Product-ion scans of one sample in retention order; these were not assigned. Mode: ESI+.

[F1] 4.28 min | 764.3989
Peak m/z: 147.0766,230.1155,244.1286,245.1285,314.0800,357.2136,360.1886,457.2199,496.1842,507.6972,571.2123,581.3389,594.3370,609.3381,633.2913,651.4055,656.3231,657.3345
abundance: 9,19,100,16,9,9,21,9,9,9,9,12,10,12,9,12,23,9

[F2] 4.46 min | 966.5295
Peak m/z: 166.0840,263.1388,264.1420,360.1919,361.1945,362.1962,381.2122,409.2100,410.2076,459.2598,460.2614,480.2880,481.2867,508.2765,509.2776,558.3267,607.3447,608.3503
abundance: 2,4,2,100,21,4,2,4,2,4,2,3,2,19,3,1,13,4

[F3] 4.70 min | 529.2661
Peak m/z: 130.0636,166.0838,167.1268,177.1241,189.0659,191.0803,217.1980,227.1177,228.1199,232.9609,245.1251,255.1116,256.1121,283.1051,284.1109,290.1310,422.1607,509.2115
abundance: 9,6,7,8,7,7,7,69,11,6,10,100,27,27,11,6,6,7

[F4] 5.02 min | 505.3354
Peak m/z: 131.0154,139.0395,159.1138,172.9922,186.9400,186.9617,190.9541,213.1072,226.1542,227.0639,233.0278,249.0282,260.0073,277.1617,284.8629,295.0619,327.1452,505.3365
abundance: 12,19,11,11,13,12,11,10,11,11,10,11,11,15,15,12,11,100

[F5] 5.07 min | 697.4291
Peak m/z: 135.0067,147.0704,229.1567,244.1302,245.1304,246.1315,256.1365,342.1870,344.1631,352.9106,360.1883,376.2291,450.0340,450.1057,473.2720,474.2832,532.8928,579.7142
abundance: 16,14,13,14,14,13,13,17,14,15,15,17,13,13,100,32,16,13

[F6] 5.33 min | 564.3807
Peak m/z: 126.1241,148.0267,178.1734,195.0496,205.0360,206.1134,228.0144,234.0759,237.9576,244.1427,260.9794,357.1171,401.4710,419.7137,430.9182,451.1947,511.2054,564.3834
abundance: 28,22,22,24,22,23,21,24,22,34,24,22,25,22,22,26,29,100

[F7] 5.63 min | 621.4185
Peak m/z: 84.0397,138.0658,245.1280,250.9450,251.1750,323.1013,334.0156,334.9172,371.9834,384.9893,433.1447,437.0883,455.9740,459.9389,482.9698,540.1353,604.9631,621.4162
abundance: 12,11,12,10,10,11,10,9,10,10,11,10,10,10,10,10,9,100

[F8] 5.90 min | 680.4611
Peak m/z: 140.0752,151.0119,187.1412,245.1317,325.2137,333.0180,338.1820,353.2697,371.7733,376.2716,453.1057,460.9979,527.0174,530.9816,570.8701,572.8334,637.0487,680.4634
abundance: 48,50,38,47,37,40,37,45,47,40,55,45,40,37,43,41,41,100

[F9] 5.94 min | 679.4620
Peak m/z: 113.1079,131.0018,148.0342,165.0507,176.1442,202.0922,210.9479,317.7608,323.9460,326.9585,334.6599,353.7931,457.0712,474.9659,484.9566,532.1506,605.0430,679.4611
abundance: 11,12,10,10,12,13,13,12,10,11,11,11,13,15,11,11,10,100

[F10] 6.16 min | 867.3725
Peak m/z: 131.0062,151.0093,155.1116,213.0520,258.9953,266.7403,354.9042,379.0800,437.1997,453.1013,453.1667,453.2784,453.8633,454.1701,455.1708,456.1636,456.5377,647.0573
abundance: 3,3,3,3,3,3,3,3,4,7,100,3,3,40,12,2,2,3

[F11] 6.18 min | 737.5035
Peak m/z: 187.0708,213.9936,217.0082,220.1028,263.1942,323.1811,360.1636,395.9939,437.1910,469.1871,471.9038,511.0223,520.0225,529.1790,577.1387,644.0009,647.0181,737.5001
abundance: 10,7,10,8,8,9,10,10,11,8,8,12,11,8,9,8,8,100

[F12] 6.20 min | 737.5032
Peak m/z: 102.0535,117.0896,118.0941,151.0144,189.8406,247.1004,393.0480,433.9366,437.1912,438.1964,454.2960,471.1222,473.1351,497.5981,533.0086,537.5528,645.0723,737.5042
abundance: 9,9,8,7,7,10,8,7,13,9,9,8,11,8,8,8,8,100

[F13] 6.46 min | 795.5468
Peak m/z: 132.9839,169.0171,171.0780,173.0050,193.0445,312.9272,326.9361,331.2384,331.9769,368.9492,403.8280,472.2132,496.9671,609.5387,632.9047,674.1968,703.3387,795.5415
abundance: 12,14,12,13,13,13,13,12,11,13,12,11,11,11,13,11,11,100

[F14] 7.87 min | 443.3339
Peak m/z: 86.0953,95.0857,101.1079,106.9694,137.1335,177.0082,190.0462,209.0813,233.1254,240.9698,245.8235,271.9475,283.2719,340.3413,355.3170,369.3362,441.3520,443.3348
abundance: 9,9,8,8,10,10,8,7,8,10,10,7,10,10,9,8,10,100

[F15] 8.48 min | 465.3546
Peak m/z: 137.0750,140.0633,172.0495,172.9555,177.1109,198.9587,224.0424,260.9762,285.1346,312.2949,330.3313,353.2293,354.2265,366.3652,368.4305,405.2520,459.2619,465.3554
abundance: 5,4,4,5,4,6,5,4,4,4,4,11,5,4,7,6,6,100

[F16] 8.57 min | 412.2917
Peak m/z: 95.0873,115.0610,123.1192,131.1130,162.9144,171.0130,185.1256,202.1086,241.2189,252.8792,283.2541,284.1003,285.0771,300.7847,371.1583,373.0231,395.3399,410.1646
abundance: 51,54,100,44,51,57,60,61,57,51,49,46,52,48,73,50,48,51

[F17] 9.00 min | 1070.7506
Peak m/z: 104.0227,151.1998,221.1717,221.2214,222.1793,236.1645,249.1722,250.1759,251.1771,266.1729,361.7336,362.2964,408.3058,409.3192,411.3074,685.4327,686.4332,687.4406
abundance: 10,12,87,11,15,12,25,47,22,11,12,26,56,11,21,100,58,27

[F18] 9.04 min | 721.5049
Peak m/z: 64.9052,158.0191,165.0860,194.9958,266.1795,269.0011,314.1064,465.3481,495.2610,496.2805,502.1880,551.3216,607.3867,663.4417,665.4708,685.4368,686.4360,721.5151
abundance: 12,13,11,20,17,11,11,11,22,17,11,33,17,11,11,100,11,13

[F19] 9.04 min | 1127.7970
Peak m/z: 278.8516,285.7387,289.8193,360.8116,361.0004,384.0305,428.2929,444.3919,462.2655,464.2723,465.3525,466.3538,467.3577,468.3634,505.0700,532.4244,564.5030,704.2089
abundance: 7,5,4,4,4,4,7,4,6,6,100,22,13,8,5,4,4,5

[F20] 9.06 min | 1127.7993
Peak m/z: 139.8142,165.9278,298.8097,349.8814,360.6991,361.0088,379.0141,463.3486,464.2776,465.3550,466.3588,467.3651,475.1434,478.9469,510.7026,657.0427,686.4450,990.4891
abundance: 9,8,7,6,8,6,6,6,6,100,42,10,5,7,7,7,6,7

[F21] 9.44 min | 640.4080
Peak m/z: 87.0452,157.0813,166.0918,200.1186,203.1363,203.1665,205.1358,229.1412,233.1736,255.1547,342.7710,348.7779,352.9821,359.1980,546.6475,623.4097,637.4071,640.4078
abundance: 23,16,15,18,19,13,11,14,14,11,15,11,12,11,18,13,13,100

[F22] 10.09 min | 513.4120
Peak m/z: 125.9545,183.0652,223.8996,238.2122,251.0683,252.8733,257.2865,261.1432,267.0812,331.2534,354.8159,371.1869,372.1718,411.2691,418.8629,471.0913,511.0257,513.4129
abundance: 6,6,6,7,8,6,8,6,6,6,8,7,9,6,7,6,9,100

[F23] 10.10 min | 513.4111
Peak m/z: 107.9705,132.0972,182.8928,256.2636,283.2540,335.3539,340.7928,343.9046,371.1517,379.1115,399.8349,411.3047,428.0048,429.2725,431.2435,469.3250,511.3922,513.4140
abundance: 6,5,5,4,5,5,5,4,5,4,5,5,5,5,5,5,9,100

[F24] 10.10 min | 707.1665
Peak m/z: 80.9505,88.0483,97.1002,205.0157,305.0091,356.0665,360.0460,362.8988,373.0077,453.3543,551.3243,563.4825,563.5117,607.3823,608.3979,705.4246,705.4901,707.1683
abundance: 12,14,12,12,12,12,12,23,13,12,23,26,18,11,13,17,17,100

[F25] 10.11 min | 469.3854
Peak m/z: 146.9063,147.0003,163.1454,163.9080,175.0268,184.2098,199.1744,287.1720,302.8326,331.1804,355.0983,398.3099,420.8296,428.3174,445.1044,466.3875,467.1207,469.3847
abundance: 5,5,9,5,7,5,7,8,5,6,6,6,5,6,6,4,6,100

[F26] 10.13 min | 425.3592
Peak m/z: 151.0900,162.0507,224.9957,230.1146,301.1129,375.1463,378.2368,409.2882,409.3203,423.2442,423.4814,425.3579
abundance: 6,8,10,8,5,10,9,9,6,7,6,100

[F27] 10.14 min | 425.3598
Peak m/z: 79.0517,117.0636,140.1621,161.0424,177.1215,184.9069,260.0489,267.0974,281.2839,318.2390,329.1617,343.1204,379.3083,383.1354,391.0714,407.2273,423.2301,425.3589
abundance: 7,6,8,6,6,5,5,6,6,5,5,5,5,6,4,6,5,100

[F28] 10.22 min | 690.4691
Peak m/z: 133.0847,155.0642,157.1286,157.1481,176.0619,190.9001,199.1295,207.1418,226.9586,269.0988,293.7037,309.2314,369.8889,380.2607,629.5630,687.4572,688.4774,690.4667
abundance: 14,15,15,15,14,21,18,14,16,15,15,17,14,20,15,44,100,27

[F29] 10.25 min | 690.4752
Peak m/z: 157.1203,162.0506,177.1189,187.1303,290.1414,323.7275,371.2368,404.2283,450.2706,535.7745,550.5025,551.4978,556.0295,572.9569,616.7661,687.4453,688.4749,690.4755
abundance: 11,11,11,11,11,11,12,11,12,11,11,14,11,11,12,18,100,27

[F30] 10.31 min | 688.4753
Peak m/z: 133.0896,157.1196,161.9545,176.0622,181.1124,223.1002,251.0915,308.1446,517.3422,543.5606,553.9874,576.3462,628.3428,628.4573,685.4389,686.4450,686.5084,688.4780
abundance: 9,10,9,8,9,9,19,17,11,9,8,11,9,21,37,39,14,100

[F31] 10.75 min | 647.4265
Peak m/z: 115.0846,181.9479,226.9440,242.9606,249.1316,285.2621,313.1385,337.1004,351.2949,355.2486,400.3246,430.7860,587.5640,603.2050,603.5272,645.3681,645.4146,647.4268
abundance: 18,20,17,17,18,18,22,18,16,17,18,16,17,19,15,15,16,100

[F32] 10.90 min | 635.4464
Peak m/z: 107.9746,116.0675,145.0857,158.9710,176.0647,253.1606,291.2254,354.3380,370.2791,451.8826,458.3075,467.2167,491.9542,521.3134,523.3165,557.7971,633.4329,635.4518
abundance: 14,16,18,16,14,16,15,15,16,13,14,14,14,18,57,13,54,100

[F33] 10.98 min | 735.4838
Peak m/z: 137.1073,157.1231,158.9574,195.0019,222.1385,239.0979,245.2335,257.1041,259.2026,373.1648,385.3049,397.0766,424.1554,567.3398,608.4062,675.4611,731.5237,733.4797
abundance: 53,55,53,52,70,100,48,56,54,57,50,54,60,49,50,62,79,90

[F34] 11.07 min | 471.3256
Peak m/z: 80.9466,82.9459,135.0014,138.9028,176.0625,182.0275,216.9275,245.1457,274.0545,285.8552,293.8492,300.9801,354.8460,372.2389,401.1822,427.2879,469.3931,471.3268
abundance: 15,15,23,14,16,15,14,14,17,17,16,14,15,18,14,16,33,100

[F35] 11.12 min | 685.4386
Peak m/z: 95.0838,118.0835,152.0988,226.9477,253.9626,258.0276,283.2821,322.2136,336.2480,355.0648,367.9815,392.8988,523.4840,554.3868,626.4374,683.4359,683.4902,685.4318
abundance: 13,15,13,27,13,17,13,19,13,15,14,14,14,14,15,24,15,100

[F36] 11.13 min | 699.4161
Peak m/z: 87.0546,107.9665,117.0937,158.0193,162.0505,176.0610,186.8882,196.8528,229.1444,286.9332,362.9357,417.2468,421.2095,422.9984,522.9765,550.3201,656.7361,699.4131
abundance: 7,6,6,6,10,11,6,6,6,5,9,7,5,6,6,6,6,100

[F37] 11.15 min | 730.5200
Peak m/z: 87.0440,117.0141,117.0958,157.1160,164.0075,175.0322,195.0050,197.0760,203.1388,268.8286,288.9336,391.2737,599.8747,622.4611,686.4520,727.9864,728.4658,730.5229
abundance: 19,21,20,18,24,32,24,19,19,20,19,28,19,21,22,32,21,100

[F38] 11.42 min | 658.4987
Peak m/z: 117.0721,135.0033,179.0740,198.0847,214.9012,216.9216,218.9280,242.8490,298.9742,329.1543,347.2234,433.2402,544.3750,545.3575,546.3726,589.4853,656.4887,658.5002
abundance: 10,12,10,9,9,11,10,10,11,10,10,10,11,18,15,11,62,100

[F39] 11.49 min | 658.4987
Peak m/z: 102.0949,107.0897,176.0628,208.0774,225.0767,226.9451,245.0458,252.9285,359.8398,441.3147,534.7589,546.3730,547.3802,549.3518,656.4706,656.5954,656.6913,658.4964
abundance: 6,5,7,5,8,5,6,6,6,5,6,17,8,8,11,6,5,100

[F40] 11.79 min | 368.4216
Peak m/z: 90.9703,145.1926,162.9921,175.0336,176.0635,181.0013,183.1785,186.9004,219.9267,232.0468,265.0363,266.1054,297.3108,324.3244,325.3296,329.4009,341.8890,368.4202
abundance: 6,11,8,4,6,5,8,8,5,10,8,12,7,11,14,9,6,100

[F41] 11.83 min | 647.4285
Peak m/z: 99.0546,115.0796,204.0622,226.9484,324.9066,362.1778,409.2650,466.9378,499.3603,586.4501,608.4156,608.5884,609.4180,609.4908,645.4788,645.5416,645.6401,647.4302
abundance: 4,4,4,6,6,6,5,4,5,5,100,4,42,10,7,5,5,17

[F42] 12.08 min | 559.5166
Peak m/z: 134.9996,158.0190,158.9622,162.0477,176.0592,188.0173,218.9241,226.9505,254.2434,265.1543,269.9799,288.9770,290.0526,326.7741,338.8174,386.9809,557.4370,559.5148
abundance: 12,13,17,11,12,12,24,27,12,11,12,12,11,12,15,13,16,100

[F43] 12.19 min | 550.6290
Peak m/z: 107.9630,157.0944,162.0530,176.0661,177.0404,184.8835,216.9217,218.9106,220.8680,226.9489,281.0586,282.2798,302.8139,321.1837,361.0102,397.2975,401.0389,550.6325
abundance: 11,11,21,12,11,10,12,10,12,14,10,10,12,12,15,10,10,100

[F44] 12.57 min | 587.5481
Peak m/z: 158.9630,176.0650,216.9227,226.9527,242.2766,246.7966,314.0260,348.9227,359.0134,384.0079,385.1931,393.2093,451.1529,459.3208,530.8304,584.8821,585.4592,587.5475
abundance: 12,11,23,21,11,12,13,13,15,12,12,12,13,14,13,16,13,100

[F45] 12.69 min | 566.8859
Peak m/z: 90.9784,130.1494,135.0041,158.9626,162.0463,226.9488,232.8875,268.9094,282.2794,285.2881,299.3001,301.3120,310.3075,327.3408,371.1684,377.2194,429.2925,540.2639
abundance: 14,13,11,35,11,100,11,11,36,12,11,11,21,11,12,11,12,11

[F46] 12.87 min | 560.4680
Peak m/z: 105.0022,123.1169,135.0042,183.0648,217.1889,226.9525,281.3000,328.2276,365.1213,449.1734,481.2846,501.4885,503.4804,512.3333,515.3129,515.3660,526.8334,557.2476
abundance: 100,83,91,91,71,69,72,66,72,68,72,69,80,71,85,77,89,89

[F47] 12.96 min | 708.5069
Peak m/z: 144.0742,147.1181,281.2862,296.9006,368.9787,495.2684,496.2654,551.3292,552.3347,563.4912,607.3831,608.3896,663.4525,664.4504,665.4492,679.4236,704.4655,706.9212
abundance: 15,14,14,15,14,15,21,45,22,20,53,19,100,39,18,14,18,14

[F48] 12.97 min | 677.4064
Peak m/z: 158.9597,311.2932,347.0298,403.9229,480.8259,495.2610,496.2629,539.3940,551.3257,607.3854,608.3882,631.4117,639.9492,663.4564,663.5730,664.4458,675.4399,677.4089
abundance: 12,14,13,13,12,45,16,20,100,58,26,24,14,38,12,20,21,38

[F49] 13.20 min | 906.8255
Peak m/z: 90.9757,209.1152,226.9519,242.2804,242.9234,294.9381,362.9254,420.9051,430.9152,431.9156,432.9077,447.9110,498.8997,566.8900,607.3765,634.8794,702.8531,855.8528
abundance: 15,17,86,72,14,24,67,15,100,17,16,16,46,20,19,26,14,14

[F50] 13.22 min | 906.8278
Peak m/z: 216.2680,226.9510,227.9610,242.2851,243.2930,245.1741,248.1668,294.9341,326.8763,362.9226,430.9123,431.9219,498.9021,499.9072,566.8957,589.9608,634.8805,708.4700
abundance: 12,100,13,34,12,12,11,27,12,66,66,13,33,12,21,16,12,13

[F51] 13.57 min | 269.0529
Peak m/z: 84.9602,98.9756,100.9889,105.0391,112.9903,115.0079,118.9576,131.0022,132.0016,134.0132,149.0109,158.9028,167.0153,168.9296,177.0110,188.9451,221.8904,255.8823
abundance: 24,43,12,13,15,12,11,100,11,10,48,13,12,15,15,12,11,11

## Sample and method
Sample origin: Pseudomonas aeruginosa
MS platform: maXis
Preparation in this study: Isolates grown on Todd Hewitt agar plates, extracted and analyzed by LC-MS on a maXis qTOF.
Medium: Todd Hewitt agar
Material: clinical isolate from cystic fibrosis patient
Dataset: CF Strains Todd Hewitt Agar
Tags: Cystic fibrosis, bacterial isolates
